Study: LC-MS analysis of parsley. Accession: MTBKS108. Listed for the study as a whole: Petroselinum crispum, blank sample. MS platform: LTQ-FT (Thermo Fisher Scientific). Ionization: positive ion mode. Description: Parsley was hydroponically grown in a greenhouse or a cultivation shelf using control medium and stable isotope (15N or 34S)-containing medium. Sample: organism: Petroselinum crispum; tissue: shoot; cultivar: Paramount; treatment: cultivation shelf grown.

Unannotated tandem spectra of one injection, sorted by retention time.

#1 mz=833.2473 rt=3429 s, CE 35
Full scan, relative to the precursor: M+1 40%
[519.128,100%]
[271.071,69%]
[433.152,9%]
[585.357,5%]

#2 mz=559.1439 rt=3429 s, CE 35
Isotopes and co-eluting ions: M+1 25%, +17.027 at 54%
[540.530,100%]
[541.378,97%]
[550.159,23%]
[545.128,23%]
[514.453,16%]
[396.789,14%]
[435.262,13%]
[422.884,11%]
[513.168,11%]
[527.131,11%]

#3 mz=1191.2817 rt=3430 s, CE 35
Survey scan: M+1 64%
[1027.157,100%]
[519.114,68%]
[1172.672,22%]
[1009.360,21%]
[433.190,17%]
[845.340,16%]
[918.327,14%]
[538.883,13%]
[866.549,13%]
[597.859,13%]

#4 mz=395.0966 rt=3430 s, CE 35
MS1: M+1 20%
[146.962,100%]
[377.175,13%]
[291.215,11%]
[118.926,4%]
[165.081,4%]

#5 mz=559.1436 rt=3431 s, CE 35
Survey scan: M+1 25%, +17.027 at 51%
[541.247,100%]
[540.140,36%]
[512.894,33%]
[394.374,19%]
[530.117,13%]
[549.416,12%]
[395.282,11%]
[349.238,11%]
[492.695,10%]
[484.308,10%]

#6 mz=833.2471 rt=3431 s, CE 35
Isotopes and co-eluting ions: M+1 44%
[519.153,100%]
[271.116,66%]
[433.225,8%]
[585.388,5%]
[520.199,5%]

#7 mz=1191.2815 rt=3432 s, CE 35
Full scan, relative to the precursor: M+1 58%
[779.150,100%]
[1027.212,88%]
[1009.167,58%]
[519.109,54%]
[881.184,47%]
[943.151,41%]
[802.976,19%]
[1173.009,18%]
[809.520,18%]
[866.675,17%]

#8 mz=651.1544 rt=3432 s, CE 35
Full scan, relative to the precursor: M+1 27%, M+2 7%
[271.108,100%]
[519.221,63%]
[565.185,5%]
[433.074,5%]

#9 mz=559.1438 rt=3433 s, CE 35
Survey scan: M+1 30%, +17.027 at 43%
[541.314,100%]
[540.317,31%]
[512.985,17%]
[523.305,15%]
[511.904,12%]
[396.267,12%]
[550.288,10%]
[514.609,10%]
[497.322,9%]
[534.341,9%]

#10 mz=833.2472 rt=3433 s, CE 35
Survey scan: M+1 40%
[519.153,100%]
[271.049,72%]
[433.091,9%]
[585.402,7%]
[520.286,5%]

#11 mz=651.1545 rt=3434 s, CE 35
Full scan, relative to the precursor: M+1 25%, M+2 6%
[271.084,100%]
[519.151,61%]
[433.160,6%]
[565.099,5%]

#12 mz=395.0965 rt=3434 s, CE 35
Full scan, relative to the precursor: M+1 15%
[147.007,100%]
[377.214,14%]
[291.191,12%]

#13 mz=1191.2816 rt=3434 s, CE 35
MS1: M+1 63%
[519.231,100%]
[779.235,100%]
[845.246,52%]
[1027.215,52%]
[597.257,40%]
[1161.536,31%]
[866.853,28%]
[685.308,27%]
[1072.239,25%]
[1147.528,24%]

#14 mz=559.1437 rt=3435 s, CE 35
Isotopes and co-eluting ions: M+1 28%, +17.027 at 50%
[540.511,100%]
[541.440,52%]
[550.222,37%]
[521.928,33%]
[523.348,28%]
[271.302,24%]
[465.328,24%]
[515.254,20%]
[512.292,19%]
[385.262,18%]

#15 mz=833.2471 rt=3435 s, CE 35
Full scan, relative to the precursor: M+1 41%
[519.170,100%]
[271.034,74%]
[433.069,9%]
[585.126,6%]
[520.273,5%]

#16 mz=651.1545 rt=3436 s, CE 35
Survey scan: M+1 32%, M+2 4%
[271.099,100%]
[519.184,56%]
[433.143,5%]
[565.193,5%]

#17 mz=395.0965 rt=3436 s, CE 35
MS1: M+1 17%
[146.938,100%]
[377.105,14%]
[291.170,12%]
[118.998,5%]

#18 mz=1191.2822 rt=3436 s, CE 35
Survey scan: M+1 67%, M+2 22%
[1027.070,100%]
[1009.352,35%]
[779.281,33%]
[998.462,30%]
[1028.525,29%]
[845.155,27%]
[369.171,25%]
[990.890,25%]
[613.821,22%]
[1010.392,21%]

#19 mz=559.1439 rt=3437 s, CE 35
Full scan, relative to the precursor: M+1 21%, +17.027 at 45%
[541.365,100%]
[540.579,86%]
[515.629,52%]
[429.487,36%]
[374.984,29%]
[482.467,28%]
[523.237,26%]
[396.254,25%]
[442.192,21%]
[383.229,21%]

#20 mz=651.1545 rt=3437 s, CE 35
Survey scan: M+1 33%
[271.104,100%]
[519.177,57%]
[565.176,6%]
[433.116,4%]

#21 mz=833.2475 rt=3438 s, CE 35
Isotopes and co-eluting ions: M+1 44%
[519.178,100%]
[271.084,72%]
[433.163,8%]
[585.235,7%]

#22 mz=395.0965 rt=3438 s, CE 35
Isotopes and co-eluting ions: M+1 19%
[146.960,100%]
[291.126,14%]
[377.293,14%]
[165.039,6%]
[119.016,4%]
[231.032,4%]

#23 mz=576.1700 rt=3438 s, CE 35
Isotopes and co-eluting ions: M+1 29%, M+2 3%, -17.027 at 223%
[395.097,100%]
[465.213,29%]
[447.279,27%]
[558.453,15%]
[557.358,14%]
[428.940,8%]
[358.989,5%]
[345.234,4%]

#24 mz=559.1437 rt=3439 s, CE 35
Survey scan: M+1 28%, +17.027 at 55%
[540.677,100%]
[541.482,78%]
[498.569,35%]
[495.790,32%]
[515.351,32%]
[476.430,29%]
[375.275,27%]
[367.215,24%]
[379.247,24%]
[427.448,24%]

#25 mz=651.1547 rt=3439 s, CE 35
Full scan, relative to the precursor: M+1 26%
[271.113,100%]
[519.165,62%]
[433.206,7%]
[565.208,6%]

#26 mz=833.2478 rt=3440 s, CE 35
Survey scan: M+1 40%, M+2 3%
[519.167,100%]
[271.061,75%]
[585.231,8%]
[433.193,8%]

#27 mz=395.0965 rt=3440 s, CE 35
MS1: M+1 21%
[146.964,100%]
[291.127,14%]
[377.159,13%]
[165.071,5%]
[119.020,5%]

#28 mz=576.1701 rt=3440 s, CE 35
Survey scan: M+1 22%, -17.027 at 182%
[395.040,100%]
[447.219,20%]
[465.104,19%]
[558.823,10%]
[558.157,9%]
[557.266,7%]
[429.120,7%]

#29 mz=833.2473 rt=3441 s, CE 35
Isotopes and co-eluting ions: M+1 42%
[519.169,100%]
[271.059,71%]
[585.218,9%]
[433.101,8%]

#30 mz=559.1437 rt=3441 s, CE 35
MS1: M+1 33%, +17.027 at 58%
[541.529,100%]
[540.328,24%]
[498.478,24%]
[527.309,21%]
[515.519,19%]
[513.316,19%]
[395.775,15%]
[497.567,14%]
[523.556,14%]
[397.466,13%]

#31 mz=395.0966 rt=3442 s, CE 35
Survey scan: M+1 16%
[146.966,100%]
[377.093,16%]
[291.131,14%]
[119.060,5%]
[165.063,5%]

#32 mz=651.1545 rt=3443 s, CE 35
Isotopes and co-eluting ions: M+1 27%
[271.087,100%]
[519.151,55%]
[433.104,5%]
[565.130,5%]

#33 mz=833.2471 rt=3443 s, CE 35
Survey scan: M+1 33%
[519.178,100%]
[271.058,77%]
[585.328,11%]
[433.181,8%]

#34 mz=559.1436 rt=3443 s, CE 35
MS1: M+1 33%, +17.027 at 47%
[541.343,100%]
[540.669,36%]
[515.149,27%]
[522.382,24%]
[550.164,23%]
[542.402,16%]
[523.205,16%]
[528.408,15%]
[501.522,15%]
[379.130,13%]

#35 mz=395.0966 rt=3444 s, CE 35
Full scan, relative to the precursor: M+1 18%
[146.973,100%]
[377.303,15%]
[291.142,14%]
[165.037,5%]

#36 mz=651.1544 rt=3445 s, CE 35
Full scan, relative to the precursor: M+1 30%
[271.087,100%]
[519.186,57%]
[433.218,6%]
[565.196,6%]

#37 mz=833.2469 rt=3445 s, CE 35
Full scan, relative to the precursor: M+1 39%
[519.177,100%]
[271.069,79%]
[585.300,8%]
[433.124,8%]
[520.267,5%]
[815.208,5%]

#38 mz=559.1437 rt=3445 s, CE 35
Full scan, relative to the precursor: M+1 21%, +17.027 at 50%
[540.469,100%]
[541.468,76%]
[339.131,37%]
[549.337,34%]
[515.246,34%]
[535.298,33%]
[477.303,32%]
[542.598,32%]
[550.319,29%]
[516.519,27%]

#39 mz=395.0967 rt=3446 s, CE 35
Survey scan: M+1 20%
[146.977,100%]
[291.142,11%]
[377.201,11%]
[165.072,5%]
[118.940,4%]

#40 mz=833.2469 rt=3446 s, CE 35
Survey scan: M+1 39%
[519.144,100%]
[271.068,73%]
[520.193,15%]
[585.254,12%]
[272.048,9%]
[433.108,6%]

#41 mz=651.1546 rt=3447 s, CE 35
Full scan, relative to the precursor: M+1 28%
[271.085,100%]
[519.152,62%]
[565.299,5%]
[433.134,5%]
[475.214,4%]

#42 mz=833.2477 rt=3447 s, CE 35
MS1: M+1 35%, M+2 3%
[519.123,100%]
[271.077,74%]
[585.335,13%]
[433.068,7%]
[520.258,5%]

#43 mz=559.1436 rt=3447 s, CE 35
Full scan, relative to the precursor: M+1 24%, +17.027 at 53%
[541.232,100%]
[540.432,58%]
[515.381,41%]
[549.685,41%]
[514.403,34%]
[438.490,29%]
[523.352,24%]
[543.553,23%]
[379.302,23%]
[513.262,23%]

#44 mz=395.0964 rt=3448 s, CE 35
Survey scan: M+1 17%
[146.946,100%]
[377.186,18%]
[291.163,14%]
[118.920,5%]
[164.982,4%]

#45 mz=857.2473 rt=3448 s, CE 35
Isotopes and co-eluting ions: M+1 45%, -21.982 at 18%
[839.187,100%]
[271.128,88%]
[519.184,51%]
[821.313,14%]
[591.309,14%]
[609.234,7%]
[573.245,7%]
[803.284,6%]
[813.353,6%]
[771.144,5%]

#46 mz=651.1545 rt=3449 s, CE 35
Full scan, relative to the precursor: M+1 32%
[271.075,100%]
[519.181,61%]
[433.216,6%]
[565.211,5%]

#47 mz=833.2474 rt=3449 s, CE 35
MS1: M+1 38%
[519.149,100%]
[271.097,83%]
[585.326,15%]
[433.169,7%]
[520.146,6%]

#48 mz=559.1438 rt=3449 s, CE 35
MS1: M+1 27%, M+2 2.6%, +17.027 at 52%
[541.237,100%]
[540.405,56%]
[515.014,38%]
[549.592,21%]
[407.135,21%]
[293.231,20%]
[379.417,17%]
[510.621,16%]
[523.354,14%]
[467.531,11%]

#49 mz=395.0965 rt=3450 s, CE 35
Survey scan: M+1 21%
[146.947,100%]
[377.199,14%]
[291.151,11%]
[119.030,5%]

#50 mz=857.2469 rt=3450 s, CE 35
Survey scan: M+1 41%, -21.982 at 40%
[839.158,100%]
[271.089,95%]
[519.175,63%]
[591.241,19%]
[821.118,12%]
[813.384,9%]
[573.163,7%]
[433.082,6%]
[321.215,6%]
[771.268,5%]

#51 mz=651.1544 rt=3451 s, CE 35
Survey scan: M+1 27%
[271.097,100%]
[519.223,62%]
[565.247,6%]
[433.135,5%]

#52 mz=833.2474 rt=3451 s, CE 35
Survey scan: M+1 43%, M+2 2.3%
[519.140,100%]
[271.056,75%]
[585.382,12%]
[433.132,6%]
[520.196,5%]

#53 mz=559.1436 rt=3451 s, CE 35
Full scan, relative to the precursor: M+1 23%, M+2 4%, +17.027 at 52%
[541.495,100%]
[540.448,82%]
[515.347,57%]
[521.460,32%]
[293.187,30%]
[523.345,27%]
[460.351,17%]
[519.472,14%]
[359.306,13%]
[522.631,13%]

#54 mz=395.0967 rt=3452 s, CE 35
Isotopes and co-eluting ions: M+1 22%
[146.976,100%]
[377.207,15%]
[291.167,14%]
[165.072,4%]

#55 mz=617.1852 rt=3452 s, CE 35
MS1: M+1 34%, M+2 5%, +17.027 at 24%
[599.428,100%]
[598.478,59%]
[573.236,23%]
[581.307,13%]
[579.362,11%]
[587.362,11%]
[572.473,10%]
[580.534,9%]
[600.752,8%]
[287.162,8%]

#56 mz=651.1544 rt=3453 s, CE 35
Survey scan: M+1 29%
[271.075,100%]
[519.223,59%]
[565.127,6%]
[433.228,5%]

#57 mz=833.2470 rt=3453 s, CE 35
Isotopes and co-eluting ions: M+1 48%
[519.090,100%]
[271.067,83%]
[585.329,17%]
[520.127,7%]
[815.279,5%]
[584.423,5%]
[433.122,4%]

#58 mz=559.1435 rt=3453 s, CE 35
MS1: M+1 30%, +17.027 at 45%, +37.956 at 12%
[541.401,100%]
[540.466,81%]
[522.464,35%]
[545.973,31%]
[379.211,25%]
[361.257,23%]
[531.444,23%]
[519.352,22%]
[293.047,19%]
[430.251,17%]

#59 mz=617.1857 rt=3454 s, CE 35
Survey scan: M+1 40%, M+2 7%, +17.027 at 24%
[599.342,100%]
[598.491,73%]
[573.234,25%]
[555.366,15%]
[572.417,12%]
[580.514,12%]
[424.454,12%]
[305.187,11%]
[537.304,10%]
[464.217,9%]

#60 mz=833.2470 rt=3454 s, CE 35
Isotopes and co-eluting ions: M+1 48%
[519.154,100%]
[271.068,88%]
[520.190,27%]
[433.174,15%]
[272.097,13%]
[587.310,8%]
[521.284,5%]
[586.152,5%]
[816.447,4%]
